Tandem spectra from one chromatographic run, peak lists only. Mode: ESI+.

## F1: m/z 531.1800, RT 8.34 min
121.063 8
135.080 33
135.087 12
281.081 84
282.085 9
331.136 27
375.125 66
376.127 22
419.149 100
420.155 26

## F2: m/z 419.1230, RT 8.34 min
82.070 4
91.055 10
115.054 6
117.066 6
120.086 8
121.026 25
121.032 53
181.101 6
194.084 10
209.098 5
223.123 4
237.093 100
238.086 5
238.097 30
281.081 92
282.087 20
292.098 5
293.198 7
309.263 6
321.228 4
333.098 7
373.151 6
383.270 5
402.296 5

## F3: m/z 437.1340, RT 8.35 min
117.074 5
121.025 8
135.088 5
195.086 5
237.089 15
281.082 100
282.081 11

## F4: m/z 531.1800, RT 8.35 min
121.062 6
121.073 4
135.079 27
135.088 12
281.082 62
281.097 9
282.087 9
282.102 7
332.137 4
375.124 49
376.132 9
419.153 100
420.148 11
420.163 4

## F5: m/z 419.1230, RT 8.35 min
95.094 5
115.000 7
115.054 14
117.075 7
120.080 7
121.018 5
121.024 16
121.029 31
121.044 6
122.031 10
149.059 6
149.097 5
156.101 9
165.080 6
170.027 5
173.123 6
181.105 5
207.151 7
237.093 100
238.094 13
247.125 5
281.078 35
281.091 37
281.103 8
307.237 6
365.209 5
375.361 7
378.356 6

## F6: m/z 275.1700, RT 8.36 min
91.055 57
93.070 41
95.046 17
105.070 100
108.083 18
117.064 22
117.070 20
119.084 29
119.091 46
129.076 18
131.086 20
133.100 30
135.108 37
137.056 17
137.102 21
145.101 42
147.122 19
149.107 24
159.121 46
171.117 23
175.108 17
178.071 16
191.147 19
192.187 26
202.087 19
205.096 17
261.150 24
275.166 32

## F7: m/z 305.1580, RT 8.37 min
113.036 100
114.043 6
141.031 93
142.035 4
178.085 5
180.104 4
195.110 6
195.119 5
196.093 4
196.105 7
223.109 92
224.112 13

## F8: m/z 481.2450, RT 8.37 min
382.162 100
383.168 13

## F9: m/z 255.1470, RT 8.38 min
79.053 17
95.085 28
95.090 21
96.089 13
109.098 23
121.103 24
123.116 15
129.074 15
137.023 14
143.086 20
171.110 30
181.069 20
184.117 19
185.117 17
195.127 22
199.138 39
199.146 14
200.108 100
205.197 22
210.132 21
212.142 31
214.124 77
214.133 54
223.136 17
227.075 16
238.071 18
241.081 15
241.090 58

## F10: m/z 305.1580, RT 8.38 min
113.035 100
141.030 83
141.038 23
178.087 5
196.096 7
206.127 4
223.108 79
224.119 9

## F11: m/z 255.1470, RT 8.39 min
81.070 17
97.106 7
107.084 9
109.103 11
123.120 15
128.064 11
129.071 12
152.072 9
153.081 12
158.098 8
171.100 7
181.093 10
186.092 19
198.097 7
199.137 6
200.108 79
205.197 10
208.114 10
212.108 18
214.125 100
223.137 39
226.120 47
226.131 30
227.174 13
238.159 26
241.088 10
241.100 17
241.151 13

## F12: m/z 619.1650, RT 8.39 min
149.024 100
150.027 5
171.044 4
189.056 13
207.065 83
208.068 7
247.097 10
339.087 7
355.082 18
395.115 4
413.126 8
561.142 21
562.144 7

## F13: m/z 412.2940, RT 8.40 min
72.082 23
91.051 8
91.058 11
149.024 45
189.048 8
189.059 29
207.064 12
207.074 6
297.041 100
298.048 5
300.198 22
320.260 87
321.258 8
321.274 8
355.082 27

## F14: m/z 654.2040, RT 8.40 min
149.023 18
207.066 100
208.070 7
265.107 57
355.082 8
413.123 43
414.125 10
471.167 27
472.170 6
561.140 8
619.180 52
620.184 17

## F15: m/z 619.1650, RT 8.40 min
149.024 100
150.028 6
171.045 5
189.055 13
207.066 94
208.070 7
247.098 13
339.087 7
355.081 19
395.114 5
413.125 8
561.140 24
562.151 4

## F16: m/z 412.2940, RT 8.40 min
72.080 11
91.056 10
149.022 53
189.056 39
207.065 16
297.040 100
300.196 7
320.259 42
321.261 8
355.082 21

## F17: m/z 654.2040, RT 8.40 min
149.023 17
207.065 100
208.069 7
265.108 62
266.112 6
355.084 6
413.123 43
414.128 8
471.166 28
472.172 5
561.140 8
619.181 52
620.186 15

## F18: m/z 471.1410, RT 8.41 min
149.024 58
189.055 100
207.065 58
208.076 7
247.097 9
297.040 74
298.045 8
339.091 6
355.082 82
356.084 12
413.122 6

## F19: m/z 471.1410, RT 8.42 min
149.024 75
150.027 4
189.056 96
207.065 64
207.076 10
208.071 7
247.097 13
265.108 8
297.041 100
298.041 5
298.053 5
339.086 9
355.082 91
356.077 7
356.097 10
413.119 11
413.139 4

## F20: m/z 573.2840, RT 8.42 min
100.114 55
268.242 100
392.156 54

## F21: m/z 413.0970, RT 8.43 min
149.025 71
150.027 8
189.055 38
189.065 11
207.069 15
297.040 100
298.045 18
355.080 19
355.096 4

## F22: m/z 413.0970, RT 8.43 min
121.032 4
149.024 82
150.030 5
189.055 36
207.067 18
297.040 100
298.045 8
355.081 28

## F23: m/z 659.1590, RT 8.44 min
149.024 5
207.066 19
229.048 100
230.052 7
265.107 59
266.112 5
413.125 5
435.107 5
471.165 18
601.133 9

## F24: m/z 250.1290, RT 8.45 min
220.111 6
221.121 100
222.124 17
222.139 5
235.135 22
236.143 5

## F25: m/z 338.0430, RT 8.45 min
83.084 12
109.101 8
121.099 9
143.164 9
145.101 9
151.076 8
156.173 31
156.183 16
166.086 9
168.189 10
207.158 8
210.225 20
221.113 8
224.238 100
224.248 23
225.242 14
227.057 9
235.140 12
236.174 8
238.246 23
238.258 59
239.259 19
283.065 11
292.245 8
297.220 16
298.218 9
320.092 18
321.254 11

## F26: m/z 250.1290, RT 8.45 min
221.121 100
222.127 21
235.136 33

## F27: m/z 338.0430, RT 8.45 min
83.090 12
91.061 10
96.050 8
97.062 12
100.117 27
105.078 8
110.110 11
113.067 10
125.092 14
133.100 9
135.092 10
142.166 48
145.096 11
156.175 40
161.099 12
210.222 10
212.118 26
224.235 100
224.244 70
225.235 11
225.242 28
238.253 66
238.265 29
239.255 15
275.215 9
279.200 10
321.163 11
321.238 15

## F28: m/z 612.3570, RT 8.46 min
89.060 47
105.068 22
105.073 16
119.051 16
121.069 87
131.087 17
133.087 100
134.089 8
147.082 22
165.087 9
165.095 9
177.111 33
177.122 10
191.109 9
225.137 17
251.148 18
269.158 50
270.162 18
271.153 8
313.178 23
322.690 10
471.256 16
491.284 8
530.275 12
568.340 14
590.323 8
595.346 8
596.346 11

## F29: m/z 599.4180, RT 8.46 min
57.041 4
59.048 14
117.092 100
175.136 33
176.144 13
229.052 13
233.168 4
305.112 5
311.127 38
312.122 6
347.228 4
483.326 6
497.330 5
501.274 4
510.194 6
513.274 5
517.152 4
533.776 5
559.274 5
582.281 5

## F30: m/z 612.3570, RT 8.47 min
89.058 25
105.069 26
121.064 22
121.071 30
133.077 20
133.090 100
147.079 15
157.051 13
177.109 18
177.129 12
209.117 12
221.137 16
250.076 16
251.145 23
269.156 13
270.149 19
281.132 15
314.242 23
327.095 13
360.142 11
491.283 17
499.849 16
513.370 20
532.372 13
571.309 11
577.300 11
595.343 23
596.364 25

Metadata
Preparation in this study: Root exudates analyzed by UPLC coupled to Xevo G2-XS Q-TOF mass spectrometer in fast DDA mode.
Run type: pooled QC
Project: CoverCrop RootExudates LCMS/MS DDA
Repository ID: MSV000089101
